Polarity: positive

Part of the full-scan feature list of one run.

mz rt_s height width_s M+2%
199.992 528 6.1e0 12 -
154.992 529 2.2e1 7 -
126.957 529 7.1e0 4 -
111.521 529 1.3e1 4 -
201.002 529 6.1e0 4 -
139.991 530 2.1e1 5 -
111.518 531 1.4e1 4 -
138.989 532 5.1e0 3 -
112.519 532 1.0e1 5 -
112.524 533 9.1e0 6 -
111.986 534 2.8e1 6 -
113.015 534 1.2e1 9 -
130.967 534 4.2e1 5 -
100.511 535 2.2e1 13 -
110.019 535 3.3e1 12 -
158.005 535 2.2e1 3 -
171.995 536 1.0e1 7 -
176.981 536 5.1e0 2 -
139.993 536 2.4e1 4 -
156.973 536 1.4e1 3 -
114.976 537 7.1e0 6 -
489.114 539 2.0e1 2 -
112.961 539 1.6e1 5 -
475.266 539 2.4e1 4 -
419.237 540 3.5e1 17 -
122.071 540 1.2e1 4 -
113.016 540 7.1e0 10 -
127.041 540 6.5e0 4 -
425.144 540 3.5e1 6 -
796.369 540 1.6e1 6 -
102.096 540 1.2e1 7 -
486.108 541 4.9e1 13 -
410.175 541 3.3e1 6 -
488.277 541 2.9e1 7 -
323.047 541 1.4e1 6 -
221.061 541 1.1e1 3 -
467.235 541 3.8e1 8 -
241.892 541 2.1e1 3 -
147.072 541 1.7e1 3 -
482.112 541 6.1e0 4 -
795.344 542 2.9e1 10 -
366.052 542 2.5e1 6 -
111.521 542 1.9e1 3 -
792.388 542 1.2e1 5 -
420.241 542 6.1e0 9 -
112.963 542 1.4e1 3 -
491.107 542 1.1e1 4 -
101.072 543 5.1e0 4 -
169.982 543 1.7e1 6 -
489.116 544 2.2e1 4 -
149.948 544 7.2e0 4 -
186.961 544 4.3e1 4 -
127.041 544 8.1e0 3 -
139.993 545 1.9e1 3 -
106.079 545 1.2e1 6 -
441.103 545 8.1e0 4 -
410.177 546 2.8e1 11 -
182.984 546 1.6e1 4 -
112.958 546 1.3e1 8 -
790.394 547 3.0e1 7 -
115.966 547 2.3e1 10 -
268.131 548 9.1e0 4 -
101.076 549 6.1e0 3 -
235.015 549 8.1e0 6 -
490.122 549 6.1e0 7 -
260.016 549 5.1e0 5 -
149.028 550 6.1e0 6 -
405.213 550 2.0e1 6 -
102.023 550 8.1e0 4 -
102.092 550 6.1e0 7 -
176.971 550 5.1e0 6 -
281.108 551 3.1e1 3 -
111.985 551 2.1e1 8 -
186.959 552 4.6e1 8 -
100.513 552 1.9e1 6 -
433.248 552 3.8e1 5 -
115.969 552 1.8e1 4 -
488.260 553 1.6e1 7 -
171.998 554 1.7e1 8 -
158.012 554 1.4e1 4 -
186.963 554 4.3e1 9 -
143.964 554 2.1e1 4 -
405.228 555 1.4e1 5 -
440.109 555 8.1e0 4 -
243.890 555 6.8e0 4 -
467.226 556 1.7e1 4 -
130.010 556 1.0e1 4 -
476.275 556 6.1e0 4 -
281.103 556 1.8e1 5 -
128.956 557 4.9e1 21 -
182.980 557 1.6e1 7 -
475.255 557 8.9e0 3 -
113.021 557 1.0e1 5 -
156.982 558 1.4e1 6 -
110.020 559 3.3e1 23 -
159.965 559 1.3e1 7 -
137.990 560 8.8e0 6 -
102.097 561 6.1e0 2 -
149.960 561 5.1e0 4 -
100.013 561 9.0e0 4 -
185.990 562 1.1e1 3 -
159.977 562 9.1e0 5 -
110.525 562 7.1e0 5 -
102.031 562 8.1e0 3 -
147.969 562 6.1e0 4 -
130.014 563 8.3e0 6 -
140.958 563 6.1e0 4 -
110.022 563 3.1e1 12 -
111.523 563 1.8e1 16 -
171.997 563 1.3e1 4 -
128.957 564 4.2e1 4 -
138.984 564 6.1e0 7 -
117.970 564 5.3e0 4 -
115.970 564 2.2e1 6 -
139.987 565 1.9e1 3 -
158.003 565 1.8e1 3 -
223.995 566 5.1e0 4 -
143.959 568 2.2e1 7 -
102.092 569 7.1e0 5 -
153.988 570 1.2e1 5 -
101.015 571 5.1e0 3 -
185.991 571 5.1e0 6 -
113.015 572 8.1e0 9 -
127.971 572 5.1e0 3 -
145.936 573 1.2e1 9 -
138.979 573 7.3e0 5 -
130.010 573 6.1e0 7 -
141.001 574 9.1e0 2 -
149.956 575 8.6e0 3 -
102.025 575 5.1e0 5 -
159.976 576 1.8e1 3 -
242.890 576 6.1e0 9 -
115.969 576 2.2e1 3 -
141.005 577 7.7e0 4 -
153.980 578 9.1e0 4 -
171.990 578 1.2e1 5 -
101.069 578 8.1e0 5 -
110.020 579 3.0e1 16 -
114.971 579 1.0e1 3 -
100.014 580 7.1e0 5 -
241.893 581 2.3e1 9 -
172.006 581 1.0e1 8 -
141.962 582 4.9e1 19 -
102.037 583 5.4e0 5 -
143.964 584 1.8e1 7 -
102.090 584 5.1e0 5 -
115.966 584 2.6e1 8 -
154.993 584 2.0e1 18 -
113.020 584 1.2e1 2 -
126.964 584 7.1e0 2 -
101.075 584 7.1e0 3 -
323.162 584 5.1e0 3 -
186.963 586 4.6e1 9 -
112.523 586 1.3e1 13 -
110.522 586 7.1e0 4 -
183.084 587 3.9e1 8 -
114.970 587 1.1e1 6 -
138.979 587 1.0e1 5 -
208.948 587 6.1e0 4 -
140.997 588 1.1e1 5 -
243.884 589 6.1e0 4 -
194.120 590 8.1e0 4 -
147.967 590 5.1e0 4 -
111.522 591 1.9e1 20 -
143.962 591 1.6e1 5 -
158.003 591 1.1e1 6 -
303.885 592 6.3e0 7 -
139.990 593 2.5e1 10 -
171.995 593 1.0e1 4 -
158.009 593 1.5e1 4 -
112.518 593 1.3e1 4 -
101.973 595 5.1e0 3 -
184.986 596 1.5e1 7 -
101.073 596 8.1e0 6 -
157.003 596 7.3e0 5 -
502.279 597 9.1e0 6 -
130.970 598 4.6e1 9 -
111.983 598 1.8e1 7 -
100.510 598 2.4e1 48 -
182.986 598 1.6e1 4 -
158.004 598 1.5e1 4 -
141.966 599 4.6e1 8 -
115.967 599 2.0e1 8 -
171.992 599 1.1e1 4 -
258.901 599 1.1e1 5 -
114.970 599 8.1e0 8 -
110.020 600 3.4e1 26 -
318.304 600 2.1e1 5 -
102.130 600 5.1e0 6 -
415.215 601 4.3e1 4 -
303.886 601 1.0e1 8 -
111.978 601 1.4e1 4 -
186.960 602 4.4e1 4 -
143.964 602 1.7e1 4 -
124.963 602 5.1e0 3 -
115.972 602 1.7e1 3 -
141.001 602 1.1e1 8 -
101.510 602 6.1e0 2 -
337.245 603 2.9e1 4 -
243.891 603 1.1e1 7 -
117.958 603 8.9e0 3 -
111.522 604 2.1e1 27 -
460.271 604 1.8e1 3 -
141.001 605 1.1e1 8 -
113.019 605 1.1e1 7 -
138.984 605 6.1e0 6 -
241.893 606 2.0e1 2 -
169.985 606 1.6e1 3 -
186.964 607 4.1e1 5 -
337.241 607 3.8e1 5 -
191.181 607 2.1e1 6 -
159.966 607 1.2e1 4 -
100.018 607 9.1e0 7 -
337.247 608 3.6e1 4 -
130.967 608 4.2e1 4 -
135.121 608 2.6e1 9 -
415.220 609 4.2e1 8 -
695.409 609 1.8e1 6 -
376.312 609 8.1e0 5 -
261.227 609 2.3e1 7 -
700.375 609 1.6e1 6 -
156.975 609 1.1e1 4 -
114.977 609 1.1e1 5 -
158.012 609 1.0e1 4 -
346.300 610 4.6e1 11 -
115.972 610 1.9e1 4 -
125.965 610 5.1e0 7 -
730.295 610 4.9e1 8 -
367.152 610 4.2e1 6 -
139.994 610 2.9e1 11 -
569.247 610 1.2e1 4 -
101.013 610 5.1e0 9 -
309.216 611 6.1e0 4 -
779.285 611 6.1e0 4 -
366.152 611 1.9e1 6 -
660.365 611 1.8e1 3 -
113.016 611 1.2e1 7 -
117.968 611 1.0e1 4 -
730.307 612 4.5e1 5 -
115.967 612 2.2e1 2 -
515.338 612 1.3e1 4 -
159.963 613 8.4e0 4 -
461.251 613 9.5e0 4 -
100.011 613 8.1e0 12 -
390.326 614 4.3e1 8 -
497.326 614 3.5e1 3 -
130.972 614 4.1e1 6 -
111.982 614 2.2e1 4 -
337.244 615 3.0e1 5 -
460.269 615 1.8e1 5 -
117.959 615 6.1e0 4 -
139.990 616 2.7e1 7 -
184.989 616 2.0e1 13 -
660.380 616 1.4e1 4 -
694.401 617 2.7e1 5 -
117.970 617 6.1e0 5 -
477.285 618 2.9e1 6 -
143.962 618 1.9e1 4 -
258.891 618 9.1e0 5 -
381.270 619 3.6e1 5 -
149.140 619 8.1e0 6 -
115.970 619 2.2e1 7 -
253.221 619 7.1e0 5 -
130.971 620 4.2e1 18 -
191.180 620 1.5e1 4 -
128.956 620 3.8e1 8 -
477.291 620 3.5e1 11 -
354.281 620 2.1e1 4 -
135.122 620 1.6e1 8 -
172.000 620 8.1e0 11 -
677.380 621 1.1e1 4 -
112.956 621 1.0e1 5 -
434.365 622 7.1e0 4 -
139.994 622 3.1e1 9 -
141.965 623 4.6e1 3 -
346.299 623 3.6e1 4 -
100.511 623 2.3e1 7 -
213.156 623 7.1e0 5 -
147.967 623 7.1e0 6 -
366.152 624 1.9e1 6 -
130.006 624 8.1e0 3 -
368.660 625 6.7e0 5 -
113.021 625 1.4e1 17 -
659.380 626 3.6e1 5 -
404.350 626 2.6e1 4 -
695.415 626 2.5e1 5 -
497.320 627 4.1e1 5 -
595.292 627 1.5e1 7 -
165.988 627 9.7e0 4 -
141.965 627 4.6e1 4 -
731.301 628 4.8e1 12 -
521.291 628 2.0e1 4 -
659.370 629 3.2e1 7 -
143.964 629 2.2e1 5 -
111.988 629 1.4e1 5 -
468.307 629 1.2e1 4 -
101.072 629 9.8e0 4 -
115.967 630 1.8e1 12 -
140.998 631 1.2e1 4 -
341.269 631 7.5e0 4 -
705.864 631 6.1e0 4 -
368.160 631 2.2e1 4 -
355.287 631 7.1e0 4 -
101.069 633 9.1e0 4 -
277.631 633 8.1e0 6 -
287.133 634 7.0e0 4 -
125.974 634 6.1e0 4 -
492.278 635 3.7e1 12 -
282.916 635 6.1e0 5 -
452.252 636 2.2e1 7 -
595.302 636 1.8e1 5 -
171.998 636 1.2e1 5 -
110.522 636 6.8e0 4 -
458.275 636 5.1e0 5 -
101.013 637 5.3e0 8 -
141.962 637 4.6e1 9 -
158.008 638 2.0e1 3 -
293.223 638 1.3e1 6 -
130.969 638 3.1e1 10 -
165.986 638 1.3e1 5 -
156.992 638 8.2e0 4 -
452.247 639 2.1e1 6 -
143.965 639 2.1e1 5 -
112.523 639 1.5e1 10 -
101.075 639 1.2e1 2 -
139.993 639 3.1e1 7 -
128.955 640 4.4e1 19 -
730.279 640 3.1e1 8 -
142.990 640 8.1e0 8 -
124.963 640 6.1e0 8 -
169.984 641 1.5e1 6 -
286.118 641 6.1e0 5 -
126.960 641 6.1e0 5 -
572.251 641 5.1e0 5 -
478.295 642 8.1e0 4 -
110.522 642 6.1e0 8 -
182.974 642 1.7e1 3 -
138.982 643 5.1e0 4 -
159.973 644 1.2e1 8 -
354.281 644 2.3e1 5 -
130.005 644 8.1e0 5 -
139.990 645 3.3e1 7 -
111.987 645 2.1e1 6 -
659.378 645 6.1e0 6 -
701.365 645 5.1e0 4 -
141.963 645 4.5e1 4 -
154.998 645 1.6e1 3 -
113.017 645 1.5e1 14 -
596.285 645 7.1e0 7 -
102.035 645 5.1e0 3 -
169.992 646 8.1e0 3 -
153.986 646 6.1e0 4 -
128.955 646 3.2e1 7 -
100.508 646 2.5e1 6 -
112.519 646 1.4e1 11 -
115.964 647 2.5e1 12 -
158.006 647 1.9e1 4 -
497.323 647 9.1e0 6 -
102.099 647 5.1e0 4 -
577.287 648 3.1e1 7 -
126.966 648 5.4e0 6 -
130.970 648 3.5e1 26 -
102.131 648 6.5e0 7 -
169.978 649 1.3e1 5 -
140.999 649 1.2e1 11 -
101.508 649 7.1e0 5 -
139.993 650 2.5e1 8 -
186.963 651 4.6e1 8 -
141.960 651 4.4e1 4 -
145.955 651 1.4e1 4 -
154.993 652 1.8e1 9 -
101.505 652 6.1e0 5 -
143.963 653 1.9e1 11 -
111.982 653 1.6e1 7 -
494.332 653 1.5e1 4 -
117.962 653 6.2e0 4 -
128.957 654 3.4e1 5 -
100.012 654 8.1e0 4 -
492.274 654 1.6e1 3 -
110.020 655 3.9e1 41 -
145.961 656 6.8e0 3 -
595.274 656 6.1e0 6 -
169.974 657 7.1e0 6 -
506.276 657 2.4e1 3 -
145.931 657 9.6e0 4 -
115.967 658 2.6e1 16 -
561.189 658 2.1e1 4 -
159.979 658 1.1e1 4 -
520.281 658 2.8e1 4 -
141.001 658 1.3e1 5 -
461.210 658 9.1e0 7 -
172.003 658 8.1e0 5 -
100.511 659 3.1e1 25 -
488.262 659 2.1e1 4 -
559.178 659 2.0e1 4 -
300.983 659 1.1e1 6 -
124.963 659 6.1e0 3 -
163.991 659 5.1e0 3 -
141.966 659 4.9e1 11 -
143.958 659 1.9e1 5 -
